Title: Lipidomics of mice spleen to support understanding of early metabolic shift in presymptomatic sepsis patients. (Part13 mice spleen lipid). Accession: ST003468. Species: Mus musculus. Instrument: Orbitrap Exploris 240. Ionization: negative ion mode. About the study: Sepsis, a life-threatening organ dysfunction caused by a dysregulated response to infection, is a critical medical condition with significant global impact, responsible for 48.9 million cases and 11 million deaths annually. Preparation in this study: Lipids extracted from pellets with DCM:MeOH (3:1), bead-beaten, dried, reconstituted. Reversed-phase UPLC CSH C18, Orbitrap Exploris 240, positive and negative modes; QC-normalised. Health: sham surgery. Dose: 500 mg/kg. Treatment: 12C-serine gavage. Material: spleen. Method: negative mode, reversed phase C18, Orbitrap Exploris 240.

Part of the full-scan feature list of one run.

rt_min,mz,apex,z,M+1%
6.80,986.534,1.3e5,1,44
6.81,918.547,4.2e5,1,58
6.81,980.517,2.4e5,1,63
6.81,840.531,1.5e5,1,45
6.82,929.132,2.0e5,-,-
6.82,1048.506,1.4e5,1,67
6.83,947.177,1.6e5,1,84
6.83,966.104,1.6e5,1,87
6.83,958.074,1.3e5,1,65
6.83,977.133,1.0e5,-,-
6.85,1038.078,2.1e5,1,94
6.86,931.133,2.2e5,1,66
6.86,956.150,2.1e5,1,79
6.86,930.132,1.7e5,-,-
6.87,770.512,6.9e5,1,53
6.87,1007.148,6.7e5,1,71
6.87,1011.129,2.2e5,1,58
6.87,819.519,1.2e5,-,-
6.88,341.049,2.8e5,1,17
6.88,1028.050,2.8e5,1,82
6.88,880.485,1.5e5,1,39
6.88,1020.018,1.3e5,1,83
6.88,1018.022,1.0e5,1,78
6.90,205.840,4.1e5,-,-
6.90,818.516,2.7e5,-,-
6.90,261.892,2.5e5,-,-
6.90,221.889,1.2e5,-,-
6.90,948.473,9.8e4,1,42
6.91,263.889,1.8e5,-,-
6.91,740.502,1.0e5,1,45
6.94,239.949,6.6e5,-,-
6.94,225.897,5.8e5,-,-
6.94,207.837,4.7e5,-,-
6.94,229.921,3.4e5,-,-
6.94,352.853,2.8e5,-,-
6.94,231.918,2.4e5,-,-
6.94,241.946,2.3e5,-,-
6.94,205.988,2.0e5,-,-
6.94,303.939,1.8e5,-,-
6.94,313.968,1.7e5,-,-
6.94,209.834,1.7e5,-,-
6.94,219.892,1.2e5,-,-
6.94,420.841,9.8e4,-,-
6.96,810.528,1.8e5,1,46
6.98,850.624,1.2e5,1,49
7.00,221.842,5.5e5,-,-
7.00,223.840,1.2e5,-,-
7.01,876.575,8.6e5,1,51
7.01,877.124,1.3e5,1,80
7.02,924.498,2.0e5,-,-
7.03,257.819,2.8e5,-,-
7.03,255.822,2.8e5,-,-
7.03,979.450,1.5e5,1,49
7.04,856.510,5.2e5,1,53
7.04,492.109,2.3e5,1,31
7.04,986.468,2.1e5,1,60
7.04,932.496,1.1e5,1,47
7.06,918.481,3.7e5,1,60
7.06,734.497,1.2e5,1,52
7.06,925.501,9.9e4,1,29
7.08,836.581,4.3e5,1,52
7.09,773.580,1.3e5,1,44
7.10,902.591,3.8e5,1,54
7.13,828.507,1.0e5,1,47
7.15,888.059,4.0e5,1,55
7.15,886.060,3.1e5,1,61
7.15,906.501,2.9e5,1,52
7.15,766.515,2.1e5,1,42
7.15,894.091,1.2e5,1,46
7.15,931.201,1.1e5,1,66
7.16,844.531,5.5e5,1,49
7.16,720.222,3.6e5,1,60
7.16,701.297,2.8e5,1,60
7.16,710.193,2.0e5,1,50
7.16,974.489,1.8e5,1,64
7.16,901.246,1.2e5,1,64
7.16,731.253,1.1e5,1,54
7.16,904.125,1.0e5,1,70
7.17,916.146,5.0e5,1,69
7.17,859.198,2.6e5,1,72
7.17,948.069,1.7e5,1,71
7.17,912.518,1.7e5,1,44
7.17,946.071,1.4e5,1,85
7.17,920.168,1.3e5,1,81
7.17,723.222,1.1e5,1,28
7.19,815.232,1.4e5,1,72
7.19,865.160,1.4e5,1,56
7.19,931.146,1.2e5,1,68
7.19,732.497,1.1e5,1,39
7.19,937.177,1.1e5,1,84
7.20,956.102,2.3e5,1,71
7.21,730.251,1.8e5,-,-
7.21,1007.149,1.2e5,-,-
7.22,736.492,1.6e5,1,45
7.22,863.160,1.5e5,-,-
7.22,969.510,1.3e5,-,-
7.23,893.155,4.4e5,-,-
7.23,817.158,3.7e5,1,77
7.23,1083.494,3.6e5,1,53
7.23,943.506,1.6e5,1,54
